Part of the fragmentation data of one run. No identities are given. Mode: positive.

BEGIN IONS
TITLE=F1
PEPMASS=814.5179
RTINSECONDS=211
673.5016 100
796.5205 95
184.0735 54
655.4912 37
755.4876 34
778.4940 30
637.4737 15
341.3004 10
631.4861 9
631.4604 8
760.4965 7
764.5177 6
779.4849 6
754.4573 6
END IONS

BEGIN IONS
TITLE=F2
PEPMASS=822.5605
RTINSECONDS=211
822.5509 100
804.5510 11
184.0735 10
662.4405 3
763.4473 2
637.4696 1
663.4951 1
639.4655 1
786.5114 1
720.4495 1
762.3955 1
637.5048 1
662.4977 1
END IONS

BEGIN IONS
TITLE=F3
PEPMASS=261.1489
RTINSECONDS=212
98.9770 100
159.9989 32
141.0051 31
141.0442 26
160.0328 20
159.0345 17
201.0659 17
140.0057 16
158.9968 12
156.1098 10
201.0826 8
99.9865 8
201.0530 7
99.9811 7
END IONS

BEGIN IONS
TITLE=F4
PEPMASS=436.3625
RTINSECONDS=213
149.0237 100
391.2844 93
279.1608 17
167.0334 14
419.3663 6
261.1497 5
184.0697 4
57.0756 4
113.1345 3
376.2620 2
401.3337 2
185.0791 2
END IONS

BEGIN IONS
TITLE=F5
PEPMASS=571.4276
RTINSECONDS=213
571.4281 100
562.9136 23
413.2626 17
177.1105 7
563.4214 7
133.0858 6
89.0595 6
436.7747 4
221.1398 4
520.3327 3
385.3645 3
428.2666 2
554.4069 2
564.3758 2
END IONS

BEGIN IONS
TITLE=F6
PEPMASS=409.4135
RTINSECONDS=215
149.0241 100
392.2873 89
150.0266 51
167.0347 15
100.1135 14
280.1627 13
279.1582 8
168.0359 6
262.1517 6
71.0872 6
57.0743 4
113.1362 3
172.1181 3
261.1476 3
END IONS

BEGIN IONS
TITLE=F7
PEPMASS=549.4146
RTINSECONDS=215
549.4125 100
489.2486 66
540.9016 30
317.1075 29
377.1223 11
89.0598 9
133.0836 7
309.1956 6
406.2535 6
204.9793 5
532.3967 4
177.1153 4
401.2296 4
365.1671 4
END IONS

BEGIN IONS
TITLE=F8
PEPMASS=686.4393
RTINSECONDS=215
686.4405 100
545.4171 54
184.0742 8
668.4154 8
341.3037 5
145.0993 3
545.3860 3
279.1513 2
669.3947 2
END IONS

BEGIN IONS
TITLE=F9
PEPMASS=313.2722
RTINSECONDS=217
149.0231 100
91.0553 73
205.0863 25
295.2045 5
239.0697 5
296.1845 5
295.2980 4
183.0944 3
121.0302 3
65.0421 3
125.0338 3
212.1076 2
END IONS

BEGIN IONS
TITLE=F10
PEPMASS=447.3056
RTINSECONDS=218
447.3039 100
184.0722 61
430.2582 17
348.3216 11
412.2585 9
429.3844 6
124.9995 5
348.3354 5
86.0978 4
411.2453 3
376.7797 3
188.1085 3
387.3138 2
320.2028 2
END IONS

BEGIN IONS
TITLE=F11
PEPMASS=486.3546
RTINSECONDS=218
469.2952 100
486.3615 61
88.1125 13
468.4099 10
468.3912 9
451.3317 6
427.2814 5
187.0258 3
300.1150 2
469.4157 2
356.1700 2
END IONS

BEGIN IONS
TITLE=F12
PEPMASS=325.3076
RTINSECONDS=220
88.1144 100
208.1701 56
238.1595 39
224.1502 18
283.1747 14
308.2636 12
69.0729 12
149.1376 10
242.1854 9
239.1719 9
223.1087 9
121.1036 9
153.1327 8
100.1097 6
END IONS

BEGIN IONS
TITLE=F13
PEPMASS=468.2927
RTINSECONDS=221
468.2904 100
283.1792 19
133.0879 6
451.4172 6
433.4074 6
451.3456 5
187.0200 5
88.1138 4
204.0510 4
328.1471 4
450.3592 3
398.2159 3
265.2553 2
451.3797 2
END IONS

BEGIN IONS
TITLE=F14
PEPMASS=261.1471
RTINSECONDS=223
98.9763 100
140.0006 31
201.0629 27
159.0375 27
141.0035 27
160.0398 24
159.9971 23
99.9771 23
158.9956 18
141.0414 11
201.1021 8
200.0248 8
99.9852 7
148.0710 5
END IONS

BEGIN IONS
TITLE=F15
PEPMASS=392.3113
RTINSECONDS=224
149.0237 100
150.0268 51
167.0342 13
280.1628 7
168.0376 6
279.1597 4
71.0879 3
57.0736 2
113.1331 2
121.0282 2
END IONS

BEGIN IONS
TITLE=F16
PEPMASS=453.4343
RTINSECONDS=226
59.0642 100
436.2741 85
239.1470 79
88.1142 76
365.1042 58
239.1547 47
184.0706 41
83.0895 37
424.2723 21
102.1372 21
200.1376 14
END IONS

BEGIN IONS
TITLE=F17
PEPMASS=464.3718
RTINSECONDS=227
74.0984 100
423.3243 91
184.0721 32
363.2672 19
125.0014 17
391.2800 11
447.3814 10
455.2959 8
429.0828 8
86.0945 6
447.1217 5
98.9895 5
171.1374 5
381.2209 5
END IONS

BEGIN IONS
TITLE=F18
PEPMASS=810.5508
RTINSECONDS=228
751.4481 100
627.4578 100
184.0737 39
792.5470 13
792.4734 8
792.5074 6
669.4830 5
752.5259 5
807.9211 5
END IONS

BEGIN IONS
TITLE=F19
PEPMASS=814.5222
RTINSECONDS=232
796.5337 100
184.0731 85
673.5000 72
655.4922 30
778.5002 20
341.3039 15
637.4814 14
755.4992 11
780.5536 9
714.4694 6
631.4986 5
439.3450 4
517.3884 4
END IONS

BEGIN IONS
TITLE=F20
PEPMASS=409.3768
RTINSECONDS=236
149.0226 100
392.2864 90
409.3781 67
150.0260 58
167.0343 17
280.1625 11
168.0376 9
279.1617 5
261.1501 5
138.1277 5
391.2849 4
153.1396 4
279.1502 4
71.0863 3
END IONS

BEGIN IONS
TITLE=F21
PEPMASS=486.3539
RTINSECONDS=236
486.3480 100
88.1148 40
399.2561 28
366.2708 24
451.4093 13
456.3005 13
427.2921 10
426.3736 10
123.1144 7
469.1979 7
456.7589 7
184.0714 4
184.0829 4
427.3082 3
END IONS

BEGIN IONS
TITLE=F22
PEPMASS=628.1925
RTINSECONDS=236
371.1016 100
355.0724 67
628.1901 60
223.0630 32
341.0192 32
445.1216 27
267.0021 21
281.0541 18
429.0910 14
207.0373 12
611.1719 7
389.1178 6
439.3467 5
241.0737 4
END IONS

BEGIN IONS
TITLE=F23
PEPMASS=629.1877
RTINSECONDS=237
629.1884 100
356.0701 92
372.1037 86
355.0705 73
371.1026 62
446.1205 51
430.0914 43
281.0459 28
530.4384 26
341.0240 24
266.9977 21
223.0569 21
208.0300 20
445.1222 18
END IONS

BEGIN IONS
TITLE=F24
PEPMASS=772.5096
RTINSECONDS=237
772.5196 100
754.5109 28
613.4816 20
631.4905 16
755.5786 8
736.4765 6
184.0723 5
313.2735 4
385.3730 2
293.2130 2
640.3806 1
133.0910 1
597.4869 1
654.3892 1
END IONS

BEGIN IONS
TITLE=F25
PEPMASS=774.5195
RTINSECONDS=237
774.5129 100
756.5026 12
715.4278 11
184.0742 10
740.5281 10
615.4943 7
756.5472 7
656.4188 5
591.4446 4
591.4171 4
633.4981 3
738.4855 2
674.4623 2
633.4454 2
END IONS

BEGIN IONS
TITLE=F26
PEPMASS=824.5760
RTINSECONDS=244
824.5767 100
184.0732 16
806.5662 15
END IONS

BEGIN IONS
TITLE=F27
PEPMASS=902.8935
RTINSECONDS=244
886.3665 100
885.3639 59
768.2908 6
767.2891 6
808.3229 5
807.3193 4
887.3691 4
689.2411 3
902.8907 2
649.2100 2
690.2462 2
END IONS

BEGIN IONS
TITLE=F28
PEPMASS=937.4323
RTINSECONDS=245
885.3624 100
886.3657 23
902.3959 15
767.2900 10
937.4410 6
184.0780 3
903.4067 3
689.2357 3
937.4188 3
886.4282 3
907.3159 2
907.3494 2
88.1148 2
877.5294 2
END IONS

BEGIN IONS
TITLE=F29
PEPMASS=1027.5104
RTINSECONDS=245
1027.5045 100
143.1545 69
967.3508 25
143.1185 8
908.3454 4
907.3469 4
986.2888 3
983.3233 2
885.3407 2
967.4268 1
END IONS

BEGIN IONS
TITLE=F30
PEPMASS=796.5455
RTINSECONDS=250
796.5356 100
778.5291 18
184.0732 12
655.4914 5
637.4792 3
737.4675 2
762.5338 2
613.4775 2
760.4952 1
779.5128 1
681.5477 1
640.3987 1
313.2732 1
710.4755 1
END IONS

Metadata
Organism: Mus musculus
Material: kidney
Genotype: db/m
Health: control
Enos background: +/+
Project: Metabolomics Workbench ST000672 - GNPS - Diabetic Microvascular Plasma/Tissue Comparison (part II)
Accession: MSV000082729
